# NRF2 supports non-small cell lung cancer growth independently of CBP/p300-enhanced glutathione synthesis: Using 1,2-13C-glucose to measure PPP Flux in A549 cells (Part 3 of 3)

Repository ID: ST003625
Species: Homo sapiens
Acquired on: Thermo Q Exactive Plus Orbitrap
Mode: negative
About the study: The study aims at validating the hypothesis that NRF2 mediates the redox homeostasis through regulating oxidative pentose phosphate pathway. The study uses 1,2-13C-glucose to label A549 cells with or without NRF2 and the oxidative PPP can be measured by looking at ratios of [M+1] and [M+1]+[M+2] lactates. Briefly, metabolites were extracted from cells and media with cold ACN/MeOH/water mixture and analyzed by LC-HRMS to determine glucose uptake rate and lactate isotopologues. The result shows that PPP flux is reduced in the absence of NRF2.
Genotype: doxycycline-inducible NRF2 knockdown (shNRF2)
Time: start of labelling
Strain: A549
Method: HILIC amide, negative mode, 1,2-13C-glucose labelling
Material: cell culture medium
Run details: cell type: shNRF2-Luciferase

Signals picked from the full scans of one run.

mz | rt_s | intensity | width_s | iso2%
273.883 | 233 | 1.8e5 | 15 | -
125.899 | 233 | 1.5e5 | 2 | -
121.040 | 233 | 1.2e5 | 7 | -
347.044 | 233 | 7.6e4 | 4 | -
161.913 | 233 | 7.0e4 | 22 | -
60.019 | 233 | 2.4e5 | 2 | -
159.029 | 233 | 1.5e5 | 6 | -
217.038 | 233 | 1.5e5 | 4 | -
257.015 | 233 | 1.5e5 | 4 | -
145.086 | 233 | 9.2e4 | 10 | -
102.055 | 233 | 8.8e4 | 2 | -
366.547 | 233 | 1.1e5 | 1 | -
255.196 | 233 | 8.9e4 | 6 | -
137.026 | 233 | 8.9e4 | 3 | -
248.956 | 233 | 7.4e4 | 4 | -
122.032 | 234 | 7.7e4 | 21 | -
225.149 | 234 | 7.1e4 | 3 | -
447.083 | 234 | 1.1e6 | 12 | 6
103.002 | 234 | 5.6e5 | 13 | -
143.990 | 234 | 2.4e5 | 20 | -
435.084 | 234 | 2.3e5 | 5 | -
130.991 | 234 | 1.7e5 | 15 | -
196.902 | 234 | 1.6e5 | 15 | -
119.946 | 234 | 1.2e5 | 15 | -
201.043 | 234 | 1.0e5 | 12 | -
135.055 | 234 | 6.8e4 | 4 | -
208.032 | 234 | 1.6e5 | 3 | -
174.040 | 234 | 7.2e4 | 3 | -
216.899 | 234 | 7.1e4 | 14 | -
60.014 | 235 | 1.2e5 | 8 | -
116.971 | 235 | 8.4e4 | 4 | -
106.040 | 235 | 1.7e5 | 1 | -
125.899 | 235 | 1.6e5 | 3 | -
138.970 | 236 | 3.7e5 | 2 | -
140.961 | 236 | 1.9e5 | 5 | -
248.846 | 236 | 1.5e5 | 6 | -
61.001 | 236 | 7.3e4 | 6 | -
116.886 | 236 | 6.9e4 | 10 | -
132.922 | 237 | 2.5e5 | 8 | -
373.083 | 237 | 7.8e4 | 10 | -
